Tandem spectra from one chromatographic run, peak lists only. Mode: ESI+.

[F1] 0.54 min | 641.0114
BEGIN PEAKS
x=147.0891 y=62
x=199.0600 y=52
x=225.9915 y=38
x=228.9728 y=69
x=247.9386 y=45
x=248.9702 y=60
x=249.0415 y=48
x=310.1212 y=38
x=358.0566 y=60
x=367.8857 y=45
x=368.8896 y=100
x=376.0394 y=52
x=381.9868 y=69
x=385.8544 y=64
x=439.4940 y=71
x=449.3914 y=57
x=456.9775 y=50
x=460.7579 y=57
x=478.4763 y=64
x=506.9607 y=55
x=541.0120 y=48
x=554.1026 y=52
x=582.0356 y=76
x=602.0281 y=57
x=625.0965 y=43
END PEAKS

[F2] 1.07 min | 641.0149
BEGIN PEAKS
x=165.0058 y=59
x=220.8832 y=85
x=245.9306 y=68
x=315.7581 y=65
x=370.9193 y=88
x=415.9698 y=56
x=423.9607 y=62
x=447.4737 y=91
x=463.3393 y=79
x=469.4767 y=82
x=472.9077 y=47
x=521.9965 y=56
x=529.1115 y=50
x=540.4286 y=82
x=562.0253 y=85
x=563.7578 y=68
x=575.7717 y=59
x=578.8298 y=100
x=602.0117 y=71
x=630.8885 y=56
END PEAKS

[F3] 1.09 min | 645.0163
BEGIN PEAKS
x=83.9255 y=61
x=147.0438 y=61
x=268.9273 y=58
x=291.9565 y=49
x=333.9389 y=54
x=484.3624 y=80
x=504.8992 y=88
x=504.9647 y=44
x=512.7677 y=58
x=522.7645 y=100
x=583.0259 y=76
x=598.0926 y=78
x=606.9742 y=68
x=622.0250 y=44
x=639.9756 y=46
x=641.4967 y=85
x=641.8580 y=39
x=642.9908 y=73
END PEAKS

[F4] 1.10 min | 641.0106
BEGIN PEAKS
x=164.9228 y=18
x=198.9668 y=30
x=204.8849 y=25
x=206.0295 y=36
x=212.9326 y=56
x=244.9911 y=24
x=246.0378 y=29
x=339.3214 y=36
x=351.9623 y=29
x=371.9667 y=18
x=389.4491 y=40
x=463.0993 y=23
x=464.9974 y=24
x=467.8056 y=20
x=476.9835 y=24
x=477.9866 y=23
x=482.3233 y=24
x=497.0526 y=21
x=497.5848 y=37
x=511.1132 y=24
x=511.4593 y=22
x=517.9545 y=45
x=520.3348 y=39
x=552.8199 y=21
x=555.9114 y=26
x=562.9161 y=22
x=578.9212 y=28
x=581.9823 y=25
x=584.1719 y=30
x=585.3219 y=36
x=603.0395 y=28
x=637.9645 y=39
x=641.0031 y=100
END PEAKS

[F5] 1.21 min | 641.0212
BEGIN PEAKS
x=142.9382 y=36
x=219.8913 y=100
x=227.9271 y=36
x=236.0635 y=34
x=271.9268 y=78
x=284.0290 y=54
x=345.3949 y=70
x=353.0019 y=36
x=353.9566 y=40
x=356.0535 y=66
x=372.9516 y=36
x=388.9596 y=40
x=395.8186 y=56
x=420.9178 y=42
x=430.9908 y=44
x=521.8644 y=56
x=541.9558 y=38
x=542.0000 y=56
x=542.7307 y=60
x=551.0758 y=62
x=558.0120 y=40
x=558.5508 y=44
x=560.9362 y=40
x=562.0008 y=48
x=564.5511 y=48
x=570.6617 y=52
x=602.0323 y=78
END PEAKS

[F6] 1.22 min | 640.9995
BEGIN PEAKS
x=143.0033 y=35
x=201.0041 y=29
x=218.1240 y=35
x=245.9338 y=38
x=290.9443 y=32
x=297.8968 y=25
x=306.9967 y=42
x=329.9530 y=28
x=373.0098 y=44
x=392.7962 y=36
x=467.0996 y=26
x=491.2564 y=42
x=504.7805 y=25
x=517.7835 y=35
x=517.9997 y=31
x=519.3311 y=44
x=535.8856 y=43
x=542.6625 y=25
x=581.7975 y=40
x=602.0296 y=36
x=603.0251 y=35
x=640.9941 y=100
END PEAKS

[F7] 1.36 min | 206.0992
BEGIN PEAKS
x=115.0570 y=11
x=118.0649 y=11
x=118.9415 y=5
x=130.0655 y=9
x=132.0794 y=9
x=133.0190 y=6
x=136.9500 y=6
x=141.0533 y=4
x=144.0795 y=15
x=146.0612 y=30
x=155.9657 y=3
x=159.0932 y=19
x=160.0946 y=6
x=170.0636 y=5
x=178.9479 y=12
x=188.0702 y=100
x=188.2228 y=4
x=189.0748 y=16
x=200.9814 y=5
END PEAKS

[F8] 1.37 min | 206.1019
BEGIN PEAKS
x=115.0536 y=5
x=117.0568 y=3
x=118.0685 y=12
x=130.0619 y=5
x=132.0813 y=10
x=133.1017 y=4
x=142.0646 y=3
x=144.0798 y=15
x=145.0855 y=4
x=146.0600 y=30
x=146.9588 y=4
x=147.0647 y=5
x=149.1325 y=3
x=188.0698 y=100
x=189.0736 y=12
x=192.1382 y=4
x=195.9798 y=3
x=204.0593 y=5
END PEAKS

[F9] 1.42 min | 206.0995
BEGIN PEAKS
x=115.0550 y=9
x=117.0560 y=4
x=118.0636 y=21
x=119.0698 y=5
x=132.0807 y=4
x=142.0659 y=4
x=143.0746 y=7
x=144.0815 y=9
x=146.0603 y=49
x=147.0629 y=5
x=159.0925 y=5
x=170.0620 y=4
x=188.0700 y=100
x=189.0731 y=15
END PEAKS

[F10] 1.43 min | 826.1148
BEGIN PEAKS
x=146.0586 y=5
x=170.9642 y=8
x=188.0337 y=5
x=188.0669 y=18
x=205.0942 y=14
x=206.0990 y=6
x=331.9534 y=5
x=367.8519 y=5
x=397.9660 y=4
x=426.9916 y=5
x=462.2192 y=5
x=477.9880 y=10
x=503.2841 y=7
x=508.7012 y=6
x=515.7620 y=4
x=540.0076 y=16
x=621.9392 y=4
x=622.0321 y=100
x=622.5410 y=5
x=623.0330 y=5
x=642.7855 y=4
x=662.0935 y=6
x=672.9178 y=7
x=677.9791 y=4
x=718.4785 y=6
x=729.7688 y=5
END PEAKS

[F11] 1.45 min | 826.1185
BEGIN PEAKS
x=115.0494 y=8
x=144.9914 y=10
x=170.0582 y=6
x=188.0712 y=30
x=189.0755 y=10
x=205.0981 y=22
x=243.9368 y=9
x=245.9449 y=6
x=272.9271 y=6
x=311.0701 y=7
x=333.8405 y=6
x=351.9530 y=10
x=353.9516 y=7
x=361.9610 y=7
x=408.8789 y=6
x=455.9931 y=6
x=460.0001 y=6
x=480.9851 y=6
x=523.0423 y=6
x=539.9993 y=11
x=558.0211 y=16
x=560.9064 y=8
x=590.6451 y=9
x=598.1052 y=7
x=622.0259 y=100
x=622.9437 y=6
x=623.0340 y=21
x=623.9354 y=7
x=624.0332 y=7
x=669.1122 y=6
x=708.5063 y=8
x=712.9350 y=9
x=760.9691 y=6
x=762.9269 y=6
x=766.0920 y=6
x=771.5663 y=9
END PEAKS

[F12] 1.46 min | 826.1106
BEGIN PEAKS
x=118.0629 y=6
x=159.0967 y=9
x=188.0726 y=39
x=189.0762 y=7
x=190.9813 y=5
x=205.0945 y=54
x=206.1003 y=5
x=208.9653 y=6
x=274.9355 y=4
x=333.0292 y=6
x=351.9593 y=7
x=353.9387 y=5
x=400.8477 y=5
x=413.9708 y=6
x=415.9806 y=6
x=417.9701 y=5
x=457.9924 y=6
x=475.0322 y=6
x=483.1753 y=6
x=533.6457 y=5
x=540.0039 y=12
x=558.0204 y=9
x=621.8978 y=5
x=621.9564 y=11
x=622.0275 y=100
x=623.0211 y=10
x=623.0623 y=5
x=631.0721 y=5
x=639.9821 y=6
x=644.0125 y=7
x=654.9299 y=6
x=699.2097 y=5
x=705.9734 y=8
x=716.8102 y=6
x=725.2557 y=6
x=761.6138 y=4
END PEAKS

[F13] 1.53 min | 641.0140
BEGIN PEAKS
x=123.1153 y=38
x=243.9362 y=32
x=336.9483 y=37
x=359.2395 y=34
x=379.7202 y=29
x=428.9326 y=32
x=433.7563 y=38
x=497.9947 y=28
x=499.4496 y=58
x=502.2676 y=46
x=513.1346 y=25
x=522.0096 y=25
x=542.0182 y=38
x=551.9354 y=49
x=565.0228 y=31
x=600.7989 y=31
x=602.0326 y=100
x=611.0188 y=28
x=621.8745 y=38
x=622.0116 y=38
END PEAKS

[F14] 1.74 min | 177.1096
BEGIN PEAKS
x=77.0045 y=43
x=92.0520 y=52
x=97.0095 y=33
x=99.9874 y=43
x=113.9606 y=39
x=118.9653 y=56
x=119.0487 y=81
x=119.9532 y=65
x=132.9905 y=44
x=149.0090 y=80
x=153.9683 y=52
x=157.9984 y=37
x=167.0235 y=100
x=174.9814 y=35
END PEAKS

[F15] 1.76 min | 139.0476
BEGIN PEAKS
x=79.0212 y=24
x=86.9528 y=29
x=108.0421 y=29
x=108.9646 y=23
x=113.0351 y=36
x=115.9713 y=36
x=118.9981 y=74
x=125.9621 y=23
x=126.0432 y=100
x=137.0105 y=60
END PEAKS

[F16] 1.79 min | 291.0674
BEGIN PEAKS
x=102.0587 y=11
x=115.9636 y=7
x=133.0161 y=8
x=136.0717 y=7
x=137.0500 y=16
x=159.9687 y=9
x=193.9633 y=9
x=203.8352 y=8
x=204.7977 y=6
x=221.0681 y=18
x=221.1256 y=6
x=231.0831 y=7
x=232.0852 y=6
x=235.9095 y=8
x=239.0756 y=8
x=259.9921 y=7
x=266.9072 y=10
x=268.0457 y=6
x=274.0874 y=9
x=285.8862 y=9
x=289.0905 y=100
x=289.1261 y=14
END PEAKS

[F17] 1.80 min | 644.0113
BEGIN PEAKS
x=206.9621 y=6
x=272.0841 y=5
x=278.0077 y=6
x=296.9345 y=7
x=329.3970 y=5
x=346.7988 y=9
x=350.9105 y=5
x=411.9658 y=5
x=434.8872 y=7
x=436.9583 y=5
x=447.9988 y=6
x=451.0408 y=6
x=453.9850 y=6
x=484.8772 y=7
x=518.9162 y=7
x=529.0024 y=5
x=535.9028 y=9
x=542.0060 y=7
x=545.1513 y=7
x=602.0190 y=15
x=609.7292 y=7
x=617.9167 y=9
x=640.9994 y=17
x=641.5103 y=4
x=644.0086 y=100
END PEAKS

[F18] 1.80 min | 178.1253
BEGIN PEAKS
x=114.9713 y=8
x=119.0472 y=11
x=119.1107 y=5
x=130.9992 y=6
x=141.9446 y=8
x=146.0281 y=11
x=148.0607 y=12
x=149.0073 y=10
x=149.0304 y=12
x=150.0337 y=8
x=168.9836 y=8
x=178.1222 y=100
END PEAKS

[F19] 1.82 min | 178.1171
BEGIN PEAKS
x=91.0534 y=54
x=119.0484 y=87
x=130.9984 y=80
x=134.0626 y=74
x=149.0085 y=69
x=155.9720 y=85
x=167.0172 y=77
x=172.9471 y=100
END PEAKS

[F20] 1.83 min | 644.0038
BEGIN PEAKS
x=188.9158 y=30
x=190.0812 y=33
x=204.9698 y=38
x=210.8260 y=20
x=270.1430 y=27
x=283.9743 y=25
x=314.9697 y=24
x=317.9875 y=56
x=337.9268 y=32
x=364.9742 y=32
x=413.9549 y=20
x=426.0270 y=26
x=450.1649 y=19
x=475.7279 y=53
x=476.8642 y=23
x=477.9832 y=22
x=524.7150 y=28
x=529.6757 y=36
x=542.9968 y=18
x=547.8491 y=19
x=562.0090 y=23
x=564.2849 y=38
x=602.0283 y=100
x=640.9950 y=35
END PEAKS

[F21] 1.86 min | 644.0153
BEGIN PEAKS
x=133.8778 y=9
x=169.9535 y=8
x=180.9573 y=6
x=183.2158 y=6
x=197.0550 y=6
x=225.9228 y=11
x=248.9181 y=9
x=261.9107 y=5
x=274.8986 y=7
x=293.0399 y=5
x=309.9527 y=11
x=351.8549 y=7
x=351.9601 y=7
x=449.0663 y=7
x=473.9633 y=7
x=501.9771 y=6
x=507.1782 y=6
x=541.9971 y=6
x=586.8337 y=8
x=586.9907 y=10
x=597.9678 y=13
x=599.2735 y=16
x=602.0311 y=12
x=614.1669 y=14
x=620.4250 y=6
x=623.8769 y=9
x=641.0014 y=22
x=641.5154 y=10
x=642.0284 y=9
x=644.0082 y=100
END PEAKS

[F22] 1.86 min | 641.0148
BEGIN PEAKS
x=309.9549 y=42
x=331.9506 y=73
x=346.0485 y=40
x=352.9576 y=82
x=409.0825 y=44
x=437.9814 y=49
x=460.9406 y=38
x=463.0277 y=40
x=529.9174 y=36
x=530.8358 y=44
x=537.9974 y=64
x=542.0200 y=67
x=563.0125 y=38
x=572.0410 y=76
x=602.0167 y=100
x=620.9406 y=38
x=622.0189 y=60
END PEAKS

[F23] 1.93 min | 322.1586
BEGIN PEAKS
x=84.9570 y=12
x=98.9776 y=20
x=99.9831 y=12
x=100.0369 y=15
x=107.0517 y=13
x=113.0507 y=10
x=139.0703 y=13
x=150.0958 y=14
x=175.0982 y=13
x=209.1039 y=13
x=234.9562 y=8
x=238.0734 y=15
x=264.9931 y=10
x=270.1066 y=7
x=277.0922 y=12
x=294.9433 y=9
x=299.1572 y=8
x=303.1404 y=100
x=304.1449 y=31
x=320.1552 y=13
END PEAKS

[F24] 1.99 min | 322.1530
BEGIN PEAKS
x=95.0499 y=17
x=103.0353 y=22
x=132.9568 y=16
x=143.8796 y=13
x=170.9099 y=17
x=181.0477 y=22
x=231.0158 y=20
x=242.1196 y=11
x=251.9396 y=17
x=263.1115 y=21
x=276.8862 y=13
x=276.9429 y=22
x=278.9848 y=13
x=280.1882 y=21
x=292.9157 y=13
x=303.1421 y=93
x=304.1449 y=70
x=320.1399 y=33
x=322.1572 y=100
END PEAKS

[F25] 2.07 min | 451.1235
BEGIN PEAKS
x=139.0512 y=5
x=147.1121 y=3
x=153.0594 y=4
x=168.0180 y=5
x=169.0851 y=3
x=198.9888 y=5
x=237.0647 y=3
x=239.0927 y=5
x=251.9840 y=4
x=265.1032 y=2
x=282.1537 y=3
x=286.1286 y=3
x=298.1575 y=5
x=331.1719 y=16
x=332.1833 y=3
x=332.9570 y=3
x=333.9489 y=2
x=339.2272 y=3
x=346.9404 y=3
x=346.9951 y=3
x=368.4007 y=6
x=385.1245 y=3
x=392.3174 y=3
x=401.0232 y=3
x=404.8690 y=6
x=405.0521 y=5
x=413.0285 y=6
x=443.9926 y=3
x=449.1876 y=8
x=451.1238 y=100
END PEAKS

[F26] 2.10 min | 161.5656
BEGIN PEAKS
x=122.0421 y=18
x=126.0485 y=30
x=137.0116 y=15
x=137.9862 y=9
x=139.0049 y=18
x=139.0533 y=100
x=139.9644 y=12
x=141.0449 y=10
x=148.0529 y=20
END PEAKS

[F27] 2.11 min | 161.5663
BEGIN PEAKS
x=113.0362 y=25
x=122.9889 y=9
x=126.0434 y=50
x=127.0377 y=11
x=133.0242 y=11
x=137.0404 y=10
x=139.0507 y=100
x=139.9823 y=8
x=142.9994 y=7
x=144.1232 y=9
x=145.0174 y=7
x=148.0571 y=51
x=148.9769 y=13
x=149.0474 y=9
x=160.0660 y=13
END PEAKS

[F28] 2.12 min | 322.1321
BEGIN PEAKS
x=206.0348 y=3
x=207.0540 y=4
x=262.1333 y=12
x=300.9333 y=4
x=320.1396 y=100
END PEAKS

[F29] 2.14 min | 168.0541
BEGIN PEAKS
x=84.9589 y=7
x=97.0661 y=1
x=104.0290 y=2
x=113.0339 y=2
x=117.0388 y=2
x=125.9844 y=1
x=126.0448 y=8
x=131.0000 y=1
x=133.0154 y=1
x=137.0078 y=1
x=137.0320 y=1
x=139.0522 y=13
x=139.9822 y=2
x=140.9576 y=1
x=142.0410 y=1
x=143.9745 y=2
x=143.9953 y=1
x=145.0151 y=3
x=146.0406 y=5
x=148.0576 y=3
x=149.0103 y=1
x=151.0253 y=1
x=155.0437 y=4
x=163.0290 y=2
x=168.0543 y=100
END PEAKS

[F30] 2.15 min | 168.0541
BEGIN PEAKS
x=84.9590 y=12
x=98.0957 y=2
x=102.9706 y=3
x=125.9864 y=7
x=126.0451 y=10
x=133.0171 y=2
x=134.9682 y=2
x=135.0464 y=6
x=139.0512 y=27
x=139.9807 y=3
x=140.9493 y=2
x=148.0549 y=10
x=149.0254 y=3
x=150.0645 y=2
x=150.9836 y=2
x=151.0955 y=3
x=155.0456 y=3
x=168.0539 y=100
END PEAKS

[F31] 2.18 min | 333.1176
BEGIN PEAKS
x=114.0538 y=5
x=133.9696 y=6
x=139.9786 y=7
x=150.0906 y=5
x=158.9263 y=4
x=185.0098 y=8
x=187.0004 y=7
x=194.9460 y=6
x=205.7885 y=5
x=207.0478 y=4
x=216.0216 y=5
x=221.0871 y=4
x=233.0677 y=4
x=247.0120 y=4
x=253.9890 y=4
x=259.0082 y=4
x=265.0993 y=5
x=271.8662 y=7
x=275.1061 y=18
x=298.1161 y=4
x=309.9264 y=11
x=318.0846 y=3
x=331.2014 y=11
x=333.1156 y=100
END PEAKS

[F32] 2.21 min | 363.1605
BEGIN PEAKS
x=137.0588 y=4
x=147.0150 y=8
x=190.0813 y=8
x=198.0855 y=7
x=200.9144 y=5
x=217.0850 y=7
x=281.0197 y=5
x=292.8857 y=6
x=293.8253 y=6
x=301.0995 y=7
x=301.1387 y=5
x=303.1347 y=6
x=315.1649 y=9
x=319.0292 y=7
x=321.2365 y=6
x=338.9075 y=6
x=345.1648 y=6
x=347.1408 y=7
x=347.1683 y=14
x=348.1315 y=6
x=359.2564 y=16
x=361.1704 y=4
x=363.1628 y=100
END PEAKS

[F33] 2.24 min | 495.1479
BEGIN PEAKS
x=142.9389 y=2
x=201.1081 y=2
x=205.0531 y=2
x=224.0679 y=2
x=227.0079 y=3
x=234.0920 y=2
x=241.0633 y=2
x=274.9550 y=2
x=289.1002 y=2
x=295.0490 y=3
x=307.1201 y=2
x=332.3835 y=3
x=333.1664 y=2
x=344.6665 y=2
x=351.0460 y=2
x=365.0601 y=2
x=375.1928 y=7
x=384.8483 y=3
x=395.2128 y=2
x=415.1828 y=2
x=416.8769 y=2
x=419.1357 y=2
x=442.9893 y=2
x=453.6550 y=3
x=457.2544 y=2
x=470.1946 y=2
x=472.0906 y=3
x=474.0216 y=2
x=477.8346 y=2
x=479.2182 y=4
x=483.2779 y=2
x=485.6524 y=2
x=492.2152 y=3
x=493.1354 y=4
x=493.1982 y=3
x=495.1490 y=100
END PEAKS

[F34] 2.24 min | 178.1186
BEGIN PEAKS
x=114.9706 y=13
x=118.0400 y=8
x=119.0490 y=31
x=148.9646 y=7
x=150.0121 y=6
x=151.0122 y=6
x=178.1213 y=100
END PEAKS

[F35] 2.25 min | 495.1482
BEGIN PEAKS
x=83.0008 y=1
x=95.0845 y=2
x=134.1049 y=2
x=142.0612 y=2
x=151.0307 y=1
x=154.0668 y=2
x=155.1005 y=2
x=158.9189 y=1
x=199.0963 y=2
x=239.0858 y=3
x=243.0896 y=1
x=259.1288 y=1
x=287.1546 y=1
x=288.9916 y=2
x=307.7182 y=2
x=324.2075 y=1
x=325.1030 y=1
x=327.1426 y=2
x=328.1422 y=1
x=357.0895 y=3
x=372.8508 y=2
x=375.2025 y=12
x=376.2153 y=2
x=382.1796 y=1
x=407.0757 y=1
x=415.1947 y=2
x=419.0858 y=2
x=419.1788 y=1
x=436.2330 y=2
x=446.1998 y=2
x=477.0359 y=1
x=490.7184 y=1
x=492.2141 y=1
x=493.1010 y=1
x=493.1314 y=2
x=495.1463 y=100
END PEAKS

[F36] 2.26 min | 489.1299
BEGIN PEAKS
x=89.0596 y=12
x=114.9477 y=15
x=121.0741 y=13
x=127.0688 y=14
x=158.9126 y=15
x=162.0176 y=15
x=165.0946 y=21
x=176.0645 y=12
x=228.0576 y=11
x=230.0778 y=11
x=231.0607 y=13
x=233.0716 y=19
x=251.0763 y=15
x=252.0803 y=12
x=259.0858 y=11
x=264.0824 y=17
x=276.9603 y=16
x=318.0446 y=13
x=321.1151 y=16
x=326.9828 y=11
x=347.1689 y=15
x=349.1011 y=16
x=365.1494 y=48
x=368.8756 y=14
x=393.2105 y=100
x=396.9604 y=15
x=407.1924 y=41
x=409.1844 y=36
x=421.2298 y=13
x=423.2215 y=12
x=430.0309 y=16
x=459.1330 y=17
x=469.0648 y=11
x=469.9557 y=13
x=470.2881 y=15
x=487.1896 y=39
END PEAKS

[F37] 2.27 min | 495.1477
BEGIN PEAKS
x=91.0550 y=2
x=133.0654 y=1
x=133.9902 y=2
x=177.1646 y=1
x=188.0165 y=1
x=208.9037 y=2
x=215.0703 y=1
x=219.0121 y=1
x=243.1221 y=2
x=250.9113 y=1
x=253.0926 y=1
x=309.1459 y=1
x=316.1478 y=2
x=328.1497 y=1
x=331.0801 y=1
x=338.2002 y=2
x=345.0172 y=1
x=375.1582 y=2
x=375.1984 y=11
x=376.2004 y=2
x=377.2135 y=1
x=385.8246 y=2
x=391.1956 y=2
x=399.0738 y=1
x=407.2097 y=2
x=415.1952 y=2
x=430.0216 y=1
x=434.9533 y=1
x=448.9998 y=2
x=476.9899 y=1
x=477.2041 y=1
x=492.2114 y=1
x=493.1246 y=3
x=493.1879 y=2
x=493.2248 y=2
x=495.1476 y=100
END PEAKS

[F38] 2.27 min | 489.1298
BEGIN PEAKS
x=162.0517 y=10
x=163.0271 y=7
x=173.9954 y=6
x=189.0411 y=6
x=190.0465 y=10
x=207.0568 y=6
x=215.0568 y=7
x=225.0498 y=9
x=233.0709 y=13
x=249.0464 y=7
x=251.0771 y=6
x=265.0804 y=6
x=265.1712 y=11
x=277.0931 y=30
x=278.1045 y=8
x=288.0779 y=16
x=301.7969 y=6
x=304.0971 y=7
x=313.0263 y=9
x=321.1145 y=9
x=325.0579 y=12
x=347.1107 y=6
x=347.9152 y=7
x=349.0791 y=10
x=379.0775 y=8
x=379.2324 y=7
x=393.2106 y=100
x=393.7909 y=14
x=394.2154 y=10
x=407.1863 y=27
x=409.1750 y=51
x=412.2539 y=10
x=425.0563 y=7
x=433.1181 y=8
x=487.1749 y=14
x=489.1356 y=78
END PEAKS

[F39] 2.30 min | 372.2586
BEGIN PEAKS
x=87.0434 y=7
x=89.0553 y=10
x=120.9825 y=8
x=133.0868 y=8
x=134.0553 y=10
x=163.0635 y=10
x=177.1139 y=10
x=185.9515 y=7
x=202.0544 y=11
x=224.9003 y=9
x=247.9355 y=20
x=261.1302 y=7
x=274.0002 y=9
x=285.1481 y=6
x=291.3616 y=10
x=295.9086 y=7
x=309.1202 y=8
x=315.0795 y=10
x=320.9671 y=9
x=327.0378 y=8
x=327.1967 y=100
x=328.2037 y=28
x=337.1415 y=16
x=339.1993 y=16
x=351.1621 y=5
x=351.9694 y=13
x=357.9938 y=12
x=360.0179 y=11
x=372.2588 y=66
END PEAKS

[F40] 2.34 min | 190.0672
BEGIN PEAKS
x=84.9610 y=3
x=113.9636 y=3
x=126.0445 y=4
x=139.0510 y=13
x=139.9805 y=4
x=147.0478 y=5
x=148.0534 y=4
x=161.0640 y=36
x=163.0316 y=3
x=164.0335 y=3
x=167.9782 y=4
x=168.0534 y=4
x=177.0572 y=4
x=181.0420 y=4
x=188.0653 y=5
x=190.0676 y=100
END PEAKS

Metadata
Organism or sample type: Homo sapiens
Mass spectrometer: maXis
Study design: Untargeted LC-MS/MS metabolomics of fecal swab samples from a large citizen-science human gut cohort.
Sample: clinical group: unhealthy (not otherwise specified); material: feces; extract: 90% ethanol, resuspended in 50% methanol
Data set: AmericanGut3K dataset
Accession: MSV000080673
